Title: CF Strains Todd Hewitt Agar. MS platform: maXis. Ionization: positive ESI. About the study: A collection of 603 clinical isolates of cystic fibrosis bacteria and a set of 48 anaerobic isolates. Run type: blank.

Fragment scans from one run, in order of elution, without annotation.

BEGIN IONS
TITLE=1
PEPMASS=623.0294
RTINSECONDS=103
247.993 58
248.983 40
289.946 40
290.923 62
292.944 67
304.984 60
312.972 39
332.994 45
333.989 41
341.111 31
365.078 34
371.962 36
386.435 43
389.988 28
392.891 55
396.065 55
413.312 28
414.000 54
414.262 41
415.947 54
459.347 62
460.136 36
477.998 100
480.474 47
488.227 46
540.002 74
548.763 43
558.008 40
559.023 25
560.966 55
616.946 42
END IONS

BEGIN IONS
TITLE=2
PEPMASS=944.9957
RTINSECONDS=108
99.119 35
151.051 41
175.033 38
178.110 32
278.098 28
402.002 36
594.791 25
598.798 21
602.842 18
656.806 18
661.593 21
674.882 27
688.961 28
726.769 19
727.809 18
739.801 25
749.832 25
754.904 15
758.912 16
761.752 18
772.776 25
778.256 43
800.648 29
827.802 38
829.198 32
832.963 33
922.225 17
925.929 18
944.988 100
END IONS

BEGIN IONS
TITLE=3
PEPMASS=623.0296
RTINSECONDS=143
154.084 40
188.959 31
212.008 46
215.067 67
226.980 55
229.966 49
284.979 48
309.933 36
319.131 45
331.950 33
351.964 37
353.962 35
360.885 52
402.903 41
408.103 56
411.088 29
427.977 40
433.485 45
441.318 41
443.902 28
445.982 27
450.963 41
459.935 45
465.267 43
478.046 31
483.468 74
500.675 41
510.877 32
512.955 46
540.004 44
547.143 35
553.757 33
558.021 44
559.032 40
584.894 56
623.036 100
END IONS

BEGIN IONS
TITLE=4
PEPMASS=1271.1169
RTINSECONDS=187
106.064 13
164.051 9
191.083 7
192.054 12
213.110 9
236.041 9
295.190 9
311.072 15
333.093 10
336.329 9
349.265 6
350.016 6
350.116 100
351.127 19
352.117 12
353.121 9
629.343 10
837.634 6
921.982 11
923.009 5
944.000 5
953.595 8
963.850 5
1009.936 8
1016.440 11
1092.235 8
1096.326 6
1112.233 11
1124.745 6
END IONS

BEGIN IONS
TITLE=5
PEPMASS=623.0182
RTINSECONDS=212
223.011 46
267.935 55
287.939 49
311.191 56
314.993 50
327.949 49
329.001 51
329.961 70
337.127 55
347.010 53
350.076 62
352.934 66
377.368 59
390.962 50
393.450 50
393.975 79
394.855 57
394.910 56
398.021 47
405.945 61
413.001 55
435.972 56
440.758 48
449.886 69
458.031 64
465.923 46
473.039 48
475.997 51
477.994 49
496.900 50
502.014 55
514.130 48
533.098 59
539.003 55
558.008 65
559.026 100
END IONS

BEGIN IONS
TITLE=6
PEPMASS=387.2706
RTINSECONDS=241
93.019 12
102.968 10
110.074 14
120.038 10
149.023 10
149.045 9
151.007 15
153.817 7
155.038 9
174.045 16
176.155 14
178.121 23
179.125 12
191.917 12
204.004 16
205.130 100
206.131 12
206.150 18
207.143 11
231.990 13
243.016 10
256.944 16
258.096 13
259.196 8
265.018 9
268.938 8
279.110 13
285.063 12
294.971 12
297.164 10
315.992 11
330.849 11
332.037 8
374.873 10
375.690 10
378.953 10
END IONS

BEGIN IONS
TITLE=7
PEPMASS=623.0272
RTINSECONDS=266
125.997 27
139.049 23
205.036 29
232.942 34
247.930 23
247.993 24
282.007 28
282.812 25
320.974 25
347.881 25
366.081 27
372.917 29
374.889 28
377.017 32
398.891 24
404.880 27
413.971 28
422.974 29
430.935 30
432.935 24
448.951 27
451.038 24
452.699 24
455.993 34
466.837 28
478.929 24
480.989 30
481.996 28
495.192 32
496.825 28
518.299 25
519.971 29
529.062 25
567.903 29
602.017 25
623.027 100
END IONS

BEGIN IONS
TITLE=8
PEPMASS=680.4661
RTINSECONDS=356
135.005 20
154.108 40
157.047 33
169.015 22
191.001 30
225.019 32
244.130 37
283.122 19
289.000 17
298.169 23
300.184 24
314.944 26
326.913 17
375.124 28
410.004 18
421.218 20
424.906 37
426.966 25
444.233 25
447.171 21
456.985 19
462.056 32
471.786 23
486.883 18
503.231 27
517.118 17
520.288 22
526.929 17
540.735 21
542.753 25
587.107 21
588.177 26
616.191 18
641.937 28
678.945 17
680.465 100
END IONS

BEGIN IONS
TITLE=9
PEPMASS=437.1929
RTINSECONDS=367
118.921 6
119.082 9
135.001 10
136.934 6
164.933 11
175.043 7
188.973 9
214.887 10
220.997 7
224.054 5
246.899 6
249.960 9
251.925 7
258.876 6
294.920 7
298.179 8
303.114 9
307.241 8
316.923 10
335.127 4
339.039 12
349.087 7
350.228 7
354.868 9
359.244 10
362.223 7
369.157 9
379.085 10
392.150 9
398.899 5
401.293 5
409.148 6
417.985 7
434.210 11
437.191 100
END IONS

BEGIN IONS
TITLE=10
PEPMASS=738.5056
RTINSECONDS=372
86.096 84
100.944 92
164.923 65
166.000 61
208.059 80
231.086 100
292.223 73
318.173 100
332.164 68
350.865 74
368.840 60
401.269 54
409.076 62
413.268 62
428.911 57
437.189 73
439.198 49
473.160 73
502.986 74
507.047 86
510.895 64
516.784 66
542.971 53
563.275 58
565.206 61
577.251 55
587.054 49
588.968 50
591.025 60
594.549 51
649.074 55
665.521 76
672.993 60
700.030 57
703.031 55
736.199 77
END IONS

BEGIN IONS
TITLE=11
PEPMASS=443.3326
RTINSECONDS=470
115.049 16
115.122 11
135.014 9
180.965 7
202.960 8
220.955 6
253.192 11
254.284 8
268.948 13
271.121 10
302.227 5
308.706 12
311.293 14
315.202 9
324.327 9
331.175 12
382.040 7
385.198 12
399.225 10
400.079 8
426.245 13
441.314 9
443.332 100
END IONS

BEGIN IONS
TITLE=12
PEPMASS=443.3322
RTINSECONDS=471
119.088 11
126.984 9
176.070 11
176.934 12
184.159 9
185.947 7
200.138 15
208.133 6
224.807 7
225.118 11
230.000 12
233.264 12
239.296 7
253.072 10
253.148 6
259.094 7
285.933 6
289.081 9
295.156 9
301.160 11
322.239 9
323.014 12
339.350 7
352.210 11
352.688 8
353.663 14
362.318 11
364.273 7
369.382 11
377.260 9
379.193 7
385.178 8
410.138 9
441.251 8
443.330 100
END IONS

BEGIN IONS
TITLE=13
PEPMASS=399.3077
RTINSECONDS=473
97.988 9
127.978 7
135.079 10
174.008 5
211.066 10
250.976 9
264.055 14
271.140 8
283.260 11
287.191 8
311.307 12
322.943 5
344.298 6
358.209 6
379.348 6
396.362 6
399.307 100
END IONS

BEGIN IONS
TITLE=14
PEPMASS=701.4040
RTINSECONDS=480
83.086 10
96.907 13
123.113 13
137.129 14
139.150 12
151.149 12
164.006 12
175.030 9
239.235 15
258.064 13
259.164 14
294.277 10
312.258 11
313.272 22
316.983 13
328.197 12
333.869 12
355.059 10
365.184 10
400.918 11
413.251 11
433.953 10
436.275 11
437.929 10
467.126 10
485.008 10
560.999 15
562.308 14
562.983 15
563.502 100
563.591 10
564.505 30
597.903 11
617.194 10
657.450 12
701.406 18
END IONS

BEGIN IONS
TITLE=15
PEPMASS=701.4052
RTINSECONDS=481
93.071 8
95.086 9
109.100 6
121.108 9
135.121 10
157.069 9
163.146 8
184.985 8
239.241 8
260.013 7
294.277 6
306.969 6
313.277 17
314.771 9
316.173 7
378.222 7
388.290 8
398.220 8
409.228 6
420.912 7
442.325 7
447.255 8
450.085 7
468.536 7
480.984 8
495.258 6
548.330 9
561.498 7
563.503 100
563.587 12
563.639 6
564.501 17
564.599 12
567.795 7
606.435 6
642.265 7
END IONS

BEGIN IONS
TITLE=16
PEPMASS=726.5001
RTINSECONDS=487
83.986 10
97.064 12
107.083 10
145.998 8
164.008 14
165.010 10
325.276 22
353.267 10
399.181 9
478.994 8
532.168 10
548.367 8
551.343 8
563.512 8
563.818 9
585.494 9
589.521 7
591.509 8
597.019 9
607.393 10
623.561 8
627.669 11
631.265 8
664.473 9
684.364 16
684.470 12
684.954 8
685.330 8
685.433 100
685.536 10
686.328 8
686.442 46
687.438 15
688.443 12
689.086 7
726.504 10
END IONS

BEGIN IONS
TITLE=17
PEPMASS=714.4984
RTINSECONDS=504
95.092 9
120.966 7
164.007 8
196.861 7
216.063 9
233.106 8
239.238 19
265.249 10
266.084 9
282.264 9
287.967 7
300.074 7
313.269 8
315.149 10
325.275 6
332.795 9
339.277 8
358.156 7
378.335 10
393.226 7
399.193 6
461.258 7
472.754 7
520.257 8
533.021 7
539.401 8
551.497 14
553.500 7
576.525 9
577.027 7
577.517 100
577.649 7
578.509 11
612.624 7
671.468 15
711.331 9
END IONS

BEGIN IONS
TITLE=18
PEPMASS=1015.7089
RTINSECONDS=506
685.433 100
685.561 4
686.439 52
687.440 15
688.446 3
END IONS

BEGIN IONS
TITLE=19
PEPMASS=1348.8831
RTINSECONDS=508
165.833 4
353.267 7
354.273 8
415.907 5
453.317 6
494.697 5
510.455 5
511.295 7
546.814 4
566.498 4
589.229 5
646.216 5
655.197 6
658.758 4
663.465 6
664.453 12
666.388 5
683.295 7
684.788 5
685.438 100
685.547 6
685.912 5
686.436 56
687.297 4
687.439 20
688.446 5
689.154 7
703.435 4
704.435 5
715.473 6
865.631 4
877.451 4
946.489 4
950.756 4
1323.945 4
1348.895 12
END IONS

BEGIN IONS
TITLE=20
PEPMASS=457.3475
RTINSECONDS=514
131.080 12
159.079 8
176.063 6
177.114 12
182.953 5
188.059 6
215.126 9
222.151 9
258.860 9
284.260 12
312.294 12
314.127 12
314.275 10
371.166 13
373.163 9
385.257 7
388.181 10
403.163 5
421.194 11
425.034 5
433.349 10
437.152 11
437.302 10
454.512 5
455.318 7
457.349 100
END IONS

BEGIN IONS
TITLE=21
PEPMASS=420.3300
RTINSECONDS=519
100.998 15
109.098 17
115.912 8
123.045 15
147.117 14
153.052 14
171.011 19
171.079 19
171.137 100
172.141 36
176.060 11
197.093 16
222.021 12
225.085 14
278.078 18
319.199 15
343.115 9
353.170 16
387.065 9
398.125 12
401.082 11
403.227 13
END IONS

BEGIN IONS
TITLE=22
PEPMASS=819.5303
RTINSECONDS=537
78.884 14
156.042 14
156.087 16
157.082 79
158.092 11
159.963 13
273.174 12
306.844 10
314.849 10
331.309 11
357.141 12
381.329 11
385.011 10
429.266 11
436.313 12
479.260 10
509.867 11
523.495 12
548.167 11
569.331 9
577.519 15
578.589 10
663.443 12
669.322 11
685.434 100
686.438 39
701.046 14
704.445 9
736.493 10
737.349 10
750.470 10
770.650 9
800.643 11
803.960 11
815.500 12
817.635 10
END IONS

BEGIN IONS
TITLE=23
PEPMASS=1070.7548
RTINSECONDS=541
97.015 12
206.153 15
209.147 14
220.163 14
221.175 28
222.181 32
223.185 13
236.164 38
250.178 42
251.175 14
252.806 13
254.174 13
256.817 13
266.175 22
331.961 15
346.304 15
362.299 38
362.742 13
405.305 18
406.325 31
407.323 24
408.307 79
409.311 21
411.193 13
411.308 16
413.207 15
513.311 14
572.257 13
684.548 12
685.432 100
686.436 43
687.441 26
689.921 12
786.888 17
869.443 12
1022.713 12
END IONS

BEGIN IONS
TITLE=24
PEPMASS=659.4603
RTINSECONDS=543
117.105 5
153.125 7
165.926 6
166.120 7
175.135 12
203.133 6
211.147 5
233.170 7
243.190 9
244.167 5
300.319 7
308.804 7
317.125 6
342.769 5
349.266 6
374.270 6
379.240 7
387.198 7
393.245 6
455.361 8
488.298 6
494.224 7
495.266 30
521.452 9
551.324 50
551.439 6
552.321 5
570.061 6
598.988 6
606.920 5
607.390 100
644.449 6
647.217 5
657.433 6
657.468 6
657.616 6
END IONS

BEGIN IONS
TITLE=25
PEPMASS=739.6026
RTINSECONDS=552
97.107 4
104.121 4
106.085 5
120.966 10
121.103 4
128.151 4
133.085 4
138.972 4
162.071 5
164.008 14
176.068 5
247.727 4
293.073 4
296.062 5
378.922 4
381.298 100
382.296 31
397.435 5
552.341 4
558.440 4
563.501 4
566.513 5
572.884 4
577.515 6
578.509 8
599.504 23
600.496 6
602.466 5
604.766 4
619.541 6
661.485 5
685.443 5
697.484 16
698.484 4
736.479 5
737.440 5
END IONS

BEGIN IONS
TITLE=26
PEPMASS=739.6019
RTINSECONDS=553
95.090 6
123.116 4
164.009 16
171.089 5
172.107 5
184.073 10
227.867 5
228.098 4
239.248 5
282.284 6
315.233 4
327.344 4
371.157 5
377.302 6
377.337 6
381.296 100
382.020 4
382.299 35
438.237 5
523.470 5
526.646 5
539.336 7
564.493 4
577.515 7
578.518 4
599.815 5
600.499 8
603.555 4
607.379 6
631.449 5
649.403 5
677.368 4
685.453 8
697.462 6
737.442 5
737.500 5
END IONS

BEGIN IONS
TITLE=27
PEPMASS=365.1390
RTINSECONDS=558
122.114 40
149.021 100
149.137 75
157.079 41
163.146 38
164.934 40
183.197 48
191.067 52
213.159 46
279.140 59
318.284 39
350.143 34
END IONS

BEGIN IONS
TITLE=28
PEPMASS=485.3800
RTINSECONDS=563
138.104 9
155.082 10
157.087 10
163.075 11
165.125 10
179.070 15
184.888 7
201.130 10
261.030 9
309.245 8
310.284 9
313.162 9
319.206 6
319.231 5
321.106 8
339.974 8
343.130 11
350.311 6
359.233 6
366.409 10
371.161 7
397.812 11
407.281 11
427.320 10
440.287 8
463.105 13
465.838 5
483.294 9
483.329 11
483.530 9
485.377 100
END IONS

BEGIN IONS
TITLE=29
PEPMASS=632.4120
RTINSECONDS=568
105.036 18
122.138 15
122.856 10
175.130 12
185.075 16
203.130 27
227.091 14
233.185 15
234.179 12
244.133 13
260.125 10
278.134 11
288.122 11
293.171 22
294.173 12
296.117 16
304.720 16
309.154 22
321.248 11
325.162 13
338.772 10
371.163 12
392.272 10
395.935 13
404.193 11
405.329 21
460.270 13
461.280 11
467.251 11
503.361 15
514.320 11
517.336 19
572.383 38
574.518 13
629.429 11
632.408 100
END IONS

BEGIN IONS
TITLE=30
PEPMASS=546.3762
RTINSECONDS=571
91.059 11
137.055 11
165.053 10
167.072 11
169.049 15
183.068 32
185.079 13
187.082 11
209.078 12
220.097 12
223.094 10
227.199 10
231.026 11
254.177 11
266.915 11
275.093 10
297.202 11
313.264 15
321.273 13
323.157 10
337.004 10
347.826 14
361.241 12
365.181 11
376.192 10
377.191 11
378.188 25
381.295 18
403.267 11
414.959 13
434.247 43
437.214 12
490.335 10
543.403 11
544.421 32
546.372 100
END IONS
